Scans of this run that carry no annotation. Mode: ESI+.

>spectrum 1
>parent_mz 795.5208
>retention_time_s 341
mass;rel_int
409.256;100
410.257;26
407.242;19
405.229;10
408.246;7
411.262;7
367.243;4
141.069;3
328.087;3
429.218;3
620.130;3
389.234;3
137.051;3
437.149;3
//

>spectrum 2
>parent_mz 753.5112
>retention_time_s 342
mass;rel_int
409.256;100
367.244;26
410.258;25
368.248;9
408.249;7
411.258;6
407.239;6
365.228;4
371.181;4
373.196;4
405.220;3
406.219;3
369.257;3
389.238;3
//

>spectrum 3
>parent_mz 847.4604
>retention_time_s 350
mass;rel_int
461.196;100
463.189;61
409.254;54
425.225;40
369.195;40
407.210;37
426.223;34
325.128;25
465.233;24
462.202;23
459.195;22
457.243;20
427.228;18
429.215;18
//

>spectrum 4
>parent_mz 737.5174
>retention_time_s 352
mass;rel_int
409.256;100
410.260;24
277.216;17
349.195;13
229.139;11
184.071;11
387.208;9
351.212;9
537.327;9
217.193;8
411.251;8
228.132;8
480.674;8
407.110;8
//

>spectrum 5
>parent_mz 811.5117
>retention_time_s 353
mass;rel_int
409.253;100
427.210;33
410.257;31
426.239;20
425.245;19
184.072;15
429.219;14
423.260;14
281.136;13
411.264;11
423.253;11
337.159;11
419.193;11
405.218;9
//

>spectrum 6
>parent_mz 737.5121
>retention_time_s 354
mass;rel_int
409.256;100
410.260;35
349.200;26
351.245;17
229.146;17
184.072;15
405.222;12
191.146;12
349.172;11
154.025;11
120.094;10
303.207;10
269.176;9
352.069;9
//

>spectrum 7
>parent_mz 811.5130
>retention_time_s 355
mass;rel_int
409.253;100
410.257;35
425.231;33
426.253;16
423.266;14
429.223;14
405.224;13
407.252;9
156.039;9
423.228;8
428.213;7
411.257;7
184.070;7
421.261;7
//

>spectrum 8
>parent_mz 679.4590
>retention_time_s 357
mass;rel_int
679.454;100
184.072;19
361.047;14
406.220;13
341.239;13
363.213;13
354.759;12
676.449;12
333.201;12
389.159;12
325.073;12
272.838;11
375.181;11
365.211;11
//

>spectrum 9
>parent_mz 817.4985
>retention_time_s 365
mass;rel_int
433.254;100
407.240;42
434.257;35
429.221;25
431.238;18
408.240;17
430.228;17
409.251;14
425.251;11
433.321;8
435.190;8
454.168;7
523.669;7
703.363;7
//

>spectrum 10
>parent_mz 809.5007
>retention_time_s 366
mass;rel_int
407.239;100
425.251;42
429.223;27
408.245;24
433.246;15
409.259;14
426.251;11
240.134;10
427.213;9
337.156;9
215.104;8
219.105;8
427.254;7
415.240;7
//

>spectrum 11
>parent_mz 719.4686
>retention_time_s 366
mass;rel_int
407.241;100
408.245;28
335.224;12
409.250;9
363.217;6
405.213;6
184.074;6
369.157;5
375.217;5
520.795;4
438.110;4
407.331;4
349.183;4
335.288;4
//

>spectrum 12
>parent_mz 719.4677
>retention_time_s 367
mass;rel_int
407.241;100
335.221;20
408.242;19
184.075;17
405.220;12
363.211;9
409.247;8
337.232;8
336.222;7
337.163;5
528.777;5
257.174;5
434.248;5
312.052;5
//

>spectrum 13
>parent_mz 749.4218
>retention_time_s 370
mass;rel_int
437.192;100
438.195;39
407.235;17
184.072;11
363.210;10
364.215;7
439.198;7
375.215;6
367.199;6
435.940;5
409.251;4
336.221;4
447.231;4
379.247;4
//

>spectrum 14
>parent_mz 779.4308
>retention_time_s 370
mass;rel_int
437.192;100
438.197;25
407.239;18
393.255;14
363.217;12
437.271;8
435.264;7
367.211;7
365.226;7
399.210;6
364.204;6
408.236;5
125.101;5
249.084;5
//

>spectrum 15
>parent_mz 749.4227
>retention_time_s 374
mass;rel_int
437.192;100
438.196;43
407.239;14
365.232;12
363.213;8
434.260;8
439.196;7
393.256;7
435.265;5
437.267;5
379.201;4
349.146;3
329.669;3
369.199;3
//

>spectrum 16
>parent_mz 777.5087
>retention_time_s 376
mass;rel_int
407.240;100
408.243;33
393.260;23
390.239;19
465.201;11
399.215;9
367.250;9
389.233;9
391.161;8
467.208;8
184.072;8
409.240;7
391.244;7
357.196;6
//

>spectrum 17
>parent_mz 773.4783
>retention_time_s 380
mass;rel_int
407.239;100
389.227;65
408.243;28
388.219;15
387.211;13
390.232;10
184.075;9
409.255;8
393.268;8
349.165;8
389.307;8
407.287;8
365.227;7
459.271;7
//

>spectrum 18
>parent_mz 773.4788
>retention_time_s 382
mass;rel_int
407.238;100
408.243;30
389.228;27
387.217;15
184.075;13
390.236;13
407.285;12
393.252;8
409.246;8
391.242;7
221.143;7
407.355;7
457.263;6
459.278;6
//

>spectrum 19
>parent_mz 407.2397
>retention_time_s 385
mass;rel_int
407.239;100
405.225;12
184.069;10
121.059;9
269.135;9
189.134;9
175.103;8
231.102;8
107.052;7
119.086;7
86.094;7
118.075;7
124.999;7
241.108;7
//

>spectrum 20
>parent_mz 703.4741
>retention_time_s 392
mass;rel_int
393.260;100
394.263;36
333.203;33
391.245;15
395.274;8
184.075;7
334.207;7
401.240;7
393.315;7
377.227;6
367.170;5
177.154;4
368.111;4
387.215;4
//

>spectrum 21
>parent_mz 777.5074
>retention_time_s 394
mass;rel_int
407.239;100
408.242;38
391.245;12
184.071;11
409.235;10
390.230;9
393.262;9
423.210;6
389.234;6
413.231;5
405.220;5
387.207;5
323.784;5
104.103;5
//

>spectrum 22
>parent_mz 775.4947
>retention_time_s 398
mass;rel_int
407.239;100
391.244;63
408.244;29
184.071;18
392.245;18
389.224;16
409.252;14
390.227;8
393.257;8
408.299;6
435.275;6
321.163;6
276.871;6
406.880;6
//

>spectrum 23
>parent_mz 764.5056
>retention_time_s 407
mass;rel_int
391.244;100
392.248;44
184.073;23
393.251;20
454.294;13
313.274;12
389.225;5
396.284;5
436.279;5
314.277;4
441.247;4
395.275;4
394.253;3
185.081;3
//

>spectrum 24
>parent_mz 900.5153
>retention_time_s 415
mass;rel_int
184.072;100
900.518;20
882.495;14
185.077;10
339.289;9
497.343;8
885.563;8
525.728;7
868.524;7
197.137;7
496.347;7
866.570;7
884.529;7
365.218;7
//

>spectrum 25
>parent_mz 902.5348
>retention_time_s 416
mass;rel_int
184.074;100
900.520;27
902.533;24
884.545;12
125.002;11
391.247;10
185.072;9
389.229;9
883.496;8
885.523;8
482.420;7
882.509;7
496.347;7
886.536;7
//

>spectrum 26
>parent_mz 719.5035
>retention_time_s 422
mass;rel_int
393.261;100
349.236;50
184.073;31
350.240;18
394.264;12
391.243;11
351.238;6
351.159;5
395.270;5
407.191;4
347.214;4
392.247;4
493.212;4
394.314;4
//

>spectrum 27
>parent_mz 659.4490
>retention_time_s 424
mass;rel_int
333.203;100
349.234;76
334.206;22
315.192;19
350.239;18
331.186;12
184.073;10
347.220;5
387.213;5
275.010;4
332.188;4
313.283;4
187.146;4
475.306;4
//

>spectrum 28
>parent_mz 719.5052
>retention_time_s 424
mass;rel_int
393.261;100
184.072;52
394.266;37
349.235;31
393.324;8
395.273;7
391.240;6
409.240;6
349.277;5
333.206;5
389.208;5
355.187;5
350.232;4
335.255;4
//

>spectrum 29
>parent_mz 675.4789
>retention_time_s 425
mass;rel_int
349.235;100
350.240;27
184.073;22
333.203;11
347.223;8
348.223;6
351.238;6
491.342;5
315.196;4
334.203;4
261.226;4
113.024;3
366.135;3
266.285;3
//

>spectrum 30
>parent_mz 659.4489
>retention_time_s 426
mass;rel_int
349.235;100
333.203;88
315.194;23
184.071;20
350.238;19
331.186;17
334.206;15
393.257;9
351.237;9
387.219;8
221.111;8
367.179;8
334.295;8
349.305;7
//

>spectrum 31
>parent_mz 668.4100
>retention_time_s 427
mass;rel_int
184.073;100
349.234;16
618.376;13
350.235;6
185.076;5
333.203;5
345.212;5
337.212;5
186.079;5
371.209;4
619.383;4
182.961;4
393.262;4
665.440;4
//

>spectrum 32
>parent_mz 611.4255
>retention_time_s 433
mass;rel_int
317.207;100
318.210;31
184.072;24
319.221;9
185.075;8
87.043;6
266.279;6
314.277;6
313.270;6
353.196;6
155.135;5
349.234;5
381.743;5
186.076;5
//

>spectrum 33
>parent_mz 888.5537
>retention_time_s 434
mass;rel_int
184.073;100
886.544;16
885.520;13
884.523;11
870.545;10
390.271;8
867.526;7
886.479;7
104.031;7
622.388;7
868.527;6
853.531;6
161.094;6
319.170;5
//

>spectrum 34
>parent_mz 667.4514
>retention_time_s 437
mass;rel_int
349.234;100
184.073;40
350.238;30
317.207;30
373.235;27
339.196;16
374.235;14
341.204;13
475.341;13
476.350;9
185.080;8
319.217;7
343.220;7
318.203;7
//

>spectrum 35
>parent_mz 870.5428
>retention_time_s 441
mass;rel_int
184.073;100
548.301;16
526.302;15
870.554;14
349.226;13
207.994;13
357.058;12
421.279;12
868.531;10
145.068;9
571.310;9
854.540;9
335.262;8
157.845;8
//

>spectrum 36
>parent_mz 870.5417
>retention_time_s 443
mass;rel_int
184.073;100
870.547;26
868.535;16
185.076;13
341.305;12
852.567;9
548.289;9
421.272;9
206.064;7
255.077;7
349.162;7
187.081;7
243.119;7
850.519;7
//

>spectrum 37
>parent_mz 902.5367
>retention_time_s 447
mass;rel_int
184.073;100
900.519;19
902.536;17
185.076;11
883.492;9
339.283;8
880.601;8
546.352;8
619.272;7
864.494;7
702.559;6
762.506;6
881.488;6
550.380;6
//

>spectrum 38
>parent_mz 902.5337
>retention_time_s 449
mass;rel_int
184.073;100
902.531;16
899.517;11
900.520;11
898.513;10
546.355;9
479.324;7
884.516;7
185.075;7
841.452;7
223.092;6
886.646;6
882.512;6
435.209;6
//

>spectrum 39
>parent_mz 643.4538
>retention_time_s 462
mass;rel_int
347.219;100
319.224;61
348.222;22
184.076;12
320.227;8
321.238;6
185.077;5
351.242;5
317.202;5
249.122;4
581.324;4
165.099;3
239.153;3
435.356;3
//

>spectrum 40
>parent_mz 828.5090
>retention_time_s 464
mass;rel_int
184.072;100
104.109;10
185.076;8
671.489;8
686.476;7
313.273;6
641.498;6
341.203;6
339.291;5
468.270;5
812.501;5
177.101;5
236.119;5
339.176;5
//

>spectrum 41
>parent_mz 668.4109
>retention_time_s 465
mass;rel_int
184.071;100
347.220;97
477.360;90
137.059;37
478.358;35
319.226;33
343.221;27
369.249;26
483.377;19
375.248;18
371.213;15
341.311;15
348.223;15
244.202;13
//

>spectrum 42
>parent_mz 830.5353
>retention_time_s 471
mass;rel_int
184.073;100
771.490;13
537.384;10
830.538;10
86.093;8
337.274;8
828.528;6
827.504;6
339.325;6
96.048;6
813.552;6
816.572;6
193.154;6
629.462;6
//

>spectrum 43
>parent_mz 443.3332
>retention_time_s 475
mass;rel_int
443.331;100
184.068;21
185.077;15
133.103;14
168.029;14
225.035;14
213.149;13
332.237;13
284.026;13
201.131;12
249.188;12
280.050;12
159.988;12
441.298;11
//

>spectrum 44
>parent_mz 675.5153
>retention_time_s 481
mass;rel_int
321.240;100
184.073;63
377.263;52
322.241;32
320.238;15
378.265;14
379.274;9
323.225;8
393.239;8
319.223;7
367.264;7
109.100;7
81.034;7
185.072;6
//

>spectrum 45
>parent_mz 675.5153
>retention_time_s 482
mass;rel_int
321.239;100
377.264;52
184.073;51
322.241;23
347.220;19
378.267;18
319.222;15
348.215;14
323.165;10
588.317;10
349.228;10
185.074;9
379.272;9
104.104;9
//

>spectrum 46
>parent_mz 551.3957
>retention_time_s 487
mass;rel_int
374.256;100
374.752;55
60.952;24
355.258;18
413.254;15
285.247;14
375.261;14
379.274;13
313.262;13
393.245;13
517.348;13
117.098;13
123.077;13
197.140;13
//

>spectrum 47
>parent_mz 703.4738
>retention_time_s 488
mass;rel_int
184.074;100
377.266;72
703.473;71
347.195;49
701.455;37
347.256;34
378.266;33
349.233;31
349.280;25
348.289;23
335.222;19
348.207;17
379.231;17
440.293;13
//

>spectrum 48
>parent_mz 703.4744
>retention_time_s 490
mass;rel_int
184.074;100
703.474;63
347.253;27
377.266;25
347.196;24
701.464;21
331.215;19
349.238;14
391.242;13
355.228;13
701.549;12
96.091;11
121.136;10
95.081;10
//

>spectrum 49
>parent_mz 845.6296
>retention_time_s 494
mass;rel_int
184.072;100
537.392;75
538.395;37
331.222;33
539.388;21
332.229;10
829.581;10
478.338;9
843.524;8
330.164;7
831.590;7
225.146;7
686.477;7
289.158;6
//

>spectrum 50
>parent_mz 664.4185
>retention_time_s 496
mass;rel_int
184.073;100
355.225;46
331.224;39
185.076;27
481.383;20
223.119;19
269.235;19
355.280;18
332.232;16
139.036;16
136.064;15
139.111;14
171.909;14
625.358;14
//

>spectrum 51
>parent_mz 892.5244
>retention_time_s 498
mass;rel_int
184.073;100
537.395;41
341.302;41
889.575;29
835.468;22
538.393;21
143.066;20
539.403;19
872.551;18
191.124;16
262.052;16
888.582;16
831.436;16
166.059;15
//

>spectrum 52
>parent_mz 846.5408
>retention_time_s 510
mass;rel_int
184.073;100
537.392;26
538.392;11
186.081;11
86.092;11
220.136;11
333.233;10
791.461;10
514.215;9
790.464;9
846.550;9
650.385;9
191.042;8
281.186;8
//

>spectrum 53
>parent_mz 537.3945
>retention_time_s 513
mass;rel_int
537.394;100
535.305;25
369.214;11
121.094;10
241.047;10
89.065;10
183.141;10
211.016;10
362.731;9
290.055;9
519.325;9
317.119;9
376.276;9
381.247;9
//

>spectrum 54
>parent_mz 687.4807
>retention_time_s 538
mass;rel_int
685.459;100
687.487;71
95.086;22
123.082;22
533.331;21
335.215;20
252.965;20
184.073;19
176.065;19
580.389;18
166.095;17
315.218;17
344.701;17
443.167;17
//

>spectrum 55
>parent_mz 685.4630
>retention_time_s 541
mass;rel_int
685.463;100
349.200;19
184.073;14
335.221;12
683.444;12
227.131;11
416.318;10
251.158;9
176.070;9
427.251;9
239.248;8
374.226;8
357.137;8
391.240;8
//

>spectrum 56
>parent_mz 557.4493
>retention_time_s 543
mass;rel_int
301.210;100
302.214;24
555.399;14
499.237;7
107.969;7
280.266;6
163.017;6
121.057;6
192.145;6
195.096;6
439.316;6
253.252;6
302.277;6
471.237;6
//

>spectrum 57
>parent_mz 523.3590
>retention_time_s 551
mass;rel_int
523.358;100
211.094;24
313.273;19
324.095;16
333.989;14
381.320;14
415.977;13
95.086;12
207.144;12
413.156;12
387.106;12
318.189;12
267.118;12
133.084;11
//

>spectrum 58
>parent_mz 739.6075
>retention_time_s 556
mass;rel_int
381.297;100
382.303;92
184.073;84
383.306;31
603.518;21
384.300;17
378.264;14
46.959;14
186.091;14
381.353;14
382.144;13
736.468;13
183.986;13
367.116;13
//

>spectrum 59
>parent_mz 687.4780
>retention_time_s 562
mass;rel_int
687.474;100
685.427;27
335.220;24
117.098;19
235.123;16
538.299;16
255.119;15
264.274;15
433.242;15
175.069;14
566.507;14
208.944;14
391.253;14
502.302;14
//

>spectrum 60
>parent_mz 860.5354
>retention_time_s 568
mass;rel_int
184.075;100
185.076;26
858.605;25
803.500;20
790.520;19
856.554;19
841.645;18
341.302;18
194.162;16
317.218;16
683.931;16
143.088;16
236.165;16
156.085;15
//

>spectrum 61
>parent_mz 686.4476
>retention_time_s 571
mass;rel_int
686.457;100
169.142;66
120.144;65
683.447;59
609.998;57
684.478;56
127.144;53
292.157;53
311.263;53
166.090;52
173.121;52
221.143;52
199.056;48
286.150;47
//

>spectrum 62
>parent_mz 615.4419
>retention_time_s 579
mass;rel_int
615.445;100
206.869;12
225.131;12
118.083;11
539.292;10
139.144;10
486.975;10
377.209;9
154.062;9
320.096;9
557.479;9
611.870;9
613.450;9
601.432;9
//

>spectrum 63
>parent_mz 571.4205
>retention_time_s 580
mass;rel_int
571.420;100
569.308;21
421.237;13
169.041;12
301.138;12
458.288;12
117.092;12
285.818;11
111.090;11
203.181;11
321.905;11
344.188;11
257.111;10
568.358;10
//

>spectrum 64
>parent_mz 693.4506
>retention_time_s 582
mass;rel_int
693.452;100
505.343;26
691.498;14
437.211;10
211.100;7
691.427;6
217.038;6
689.558;6
280.236;5
690.489;5
637.505;5
190.901;5
330.138;5
557.252;5
//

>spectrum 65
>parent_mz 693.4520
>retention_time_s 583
mass;rel_int
693.454;100
691.507;23
505.343;21
691.469;20
437.207;19
690.489;14
691.080;12
438.205;10
689.471;8
507.363;8
415.255;7
311.300;7
321.252;7
121.100;7
//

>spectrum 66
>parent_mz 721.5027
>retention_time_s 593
mass;rel_int
685.431;100
184.071;55
551.331;39
663.448;25
607.385;24
413.258;22
495.268;22
664.449;20
341.303;13
282.273;12
114.944;12
649.411;11
547.372;11
552.334;11
//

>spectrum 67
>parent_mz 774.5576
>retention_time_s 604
mass;rel_int
184.072;100
185.072;23
117.106;21
175.130;17
507.133;17
117.088;17
194.996;16
265.192;15
154.912;15
257.189;15
174.053;15
407.301;15
501.811;15
162.958;14
//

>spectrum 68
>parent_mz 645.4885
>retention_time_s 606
mass;rel_int
645.489;100
443.225;8
115.074;8
153.124;8
643.483;8
161.091;8
549.873;8
433.300;8
486.822;8
477.364;7
157.120;7
113.100;7
389.210;6
643.387;6
//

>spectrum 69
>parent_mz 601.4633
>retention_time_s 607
mass;rel_int
601.467;100
471.099;12
344.135;12
353.293;11
523.273;11
557.408;11
107.085;10
183.006;10
345.767;10
337.223;10
109.023;10
315.178;9
438.196;9
505.551;9
//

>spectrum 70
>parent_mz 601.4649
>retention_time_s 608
mass;rel_int
601.466;100
331.198;10
157.132;9
133.087;9
226.957;8
255.021;8
229.049;8
434.368;8
153.045;8
191.903;8
272.930;8
433.052;8
403.360;7
162.051;7
//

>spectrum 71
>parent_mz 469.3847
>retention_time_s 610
mass;rel_int
469.386;100
461.694;17
373.140;15
438.243;15
273.124;14
121.101;14
163.144;14
193.006;14
109.102;13
98.981;12
415.277;12
212.144;12
228.923;11
159.983;11
//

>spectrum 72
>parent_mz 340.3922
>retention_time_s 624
mass;rel_int
340.390;100
109.104;18
287.153;15
137.058;15
140.070;14
270.286;13
184.105;12
216.117;10
231.214;9
338.343;9
165.000;9
217.082;8
237.140;7
338.787;6
//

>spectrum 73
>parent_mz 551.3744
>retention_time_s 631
mass;rel_int
343.059;100
344.209;97
387.247;94
114.976;92
216.921;89
149.089;86
549.419;85
204.869;81
548.447;81
379.242;80
162.049;78
410.167;78
327.226;77
382.124;77
//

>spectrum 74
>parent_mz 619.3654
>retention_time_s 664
mass;rel_int
619.366;100
313.172;32
617.397;25
553.394;24
616.586;24
553.472;20
181.128;18
143.123;16
504.501;16
559.498;16
314.191;16
441.189;16
242.279;15
177.010;15
//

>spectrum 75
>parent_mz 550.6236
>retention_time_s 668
mass;rel_int
313.181;100
550.624;38
483.345;12
90.995;12
313.233;12
205.001;11
385.179;11
216.924;11
426.894;11
82.945;11
332.937;11
398.318;11
177.024;10
256.894;10
//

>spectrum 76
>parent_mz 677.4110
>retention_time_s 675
mass;rel_int
677.410;100
562.283;16
260.947;16
304.192;15
110.072;14
477.326;13
163.050;12
198.872;12
391.253;12
396.789;12
342.873;12
135.004;12
430.117;12
523.403;12
//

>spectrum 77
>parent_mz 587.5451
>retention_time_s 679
mass;rel_int
587.546;100
585.466;13
135.004;13
351.144;13
80.948;12
502.320;12
585.493;11
177.066;11
239.124;11
260.949;11
184.886;11
427.148;11
226.948;10
569.464;10
//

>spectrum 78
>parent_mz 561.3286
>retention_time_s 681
mass;rel_int
559.516;100
561.332;61
559.383;51
90.977;19
302.223;15
226.948;15
310.063;15
281.297;14
89.058;14
370.386;14
219.050;14
254.981;14
399.237;13
261.070;13
//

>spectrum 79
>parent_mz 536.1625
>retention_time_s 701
mass;rel_int
299.060;100
301.058;38
223.063;28
415.032;28
281.047;27
149.042;26
221.078;23
416.030;22
225.038;21
300.061;19
533.338;19
247.183;17
200.024;17
326.956;16
//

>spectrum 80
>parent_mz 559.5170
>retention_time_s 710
mass;rel_int
559.516;100
515.323;69
557.487;67
557.440;57
110.036;51
90.976;49
525.684;49
433.223;47
439.247;41
557.382;41
199.992;40
343.219;40
140.951;39
140.970;39
//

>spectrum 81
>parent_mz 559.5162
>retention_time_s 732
mass;rel_int
559.518;100
226.949;30
515.326;26
116.090;23
315.219;23
162.992;22
132.989;20
179.112;20
183.063;20
184.887;19
240.961;17
353.803;17
91.982;16
120.990;16
//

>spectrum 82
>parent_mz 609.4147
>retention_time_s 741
mass;rel_int
609.413;100
279.269;21
90.974;18
385.197;17
539.421;16
117.092;16
135.013;16
544.999;16
167.175;15
282.123;15
607.390;15
185.892;14
155.108;14
176.063;14
//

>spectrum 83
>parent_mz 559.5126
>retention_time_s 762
mass;rel_int
559.514;100
216.921;36
557.465;27
158.962;24
101.074;21
343.980;18
206.132;17
286.998;17
342.860;17
349.061;17
352.884;17
165.013;16
422.244;16
247.965;16
//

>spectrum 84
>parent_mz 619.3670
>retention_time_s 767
mass;rel_int
619.360;100
90.976;26
617.424;26
226.945;18
314.219;16
436.861;15
178.978;15
158.959;14
208.881;14
592.175;13
135.004;12
327.255;12
528.356;12
170.959;12
//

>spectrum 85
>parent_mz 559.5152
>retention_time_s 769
mass;rel_int
559.519;100
162.049;27
206.895;20
327.835;16
124.096;16
457.277;16
304.957;15
216.915;15
87.049;14
284.270;14
386.946;14
148.975;14
357.133;14
375.192;13
//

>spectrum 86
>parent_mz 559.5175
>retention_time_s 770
mass;rel_int
559.516;100
216.921;24
226.952;21
135.002;20
103.073;17
218.926;16
385.213;16
288.155;16
515.317;16
85.006;15
359.211;15
90.972;13
158.961;13
275.251;13
//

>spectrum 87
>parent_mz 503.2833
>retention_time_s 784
mass;rel_int
457.264;100
501.366;88
305.218;82
437.243;80
500.945;78
310.975;74
417.256;71
400.236;63
416.221;63
117.960;58
127.077;55
392.208;55
446.243;54
205.095;53
//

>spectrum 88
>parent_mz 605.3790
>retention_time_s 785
mass;rel_int
537.394;100
603.407;43
538.390;34
87.046;14
101.056;13
203.123;13
418.213;13
219.133;12
376.293;11
355.065;11
534.339;10
336.175;10
247.055;9
277.146;9
//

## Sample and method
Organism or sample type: Mus musculus
Mass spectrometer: maXis
Run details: method: extraction ethanol-water (9:1); C18 positive ESI; genotype: specific pathogen free; health: healthy; sex: female; extract: ethanol-water (9:1)
Study: 3D Germ Free and Specific Pathogen Free Mice
Keywords: mouse
Repository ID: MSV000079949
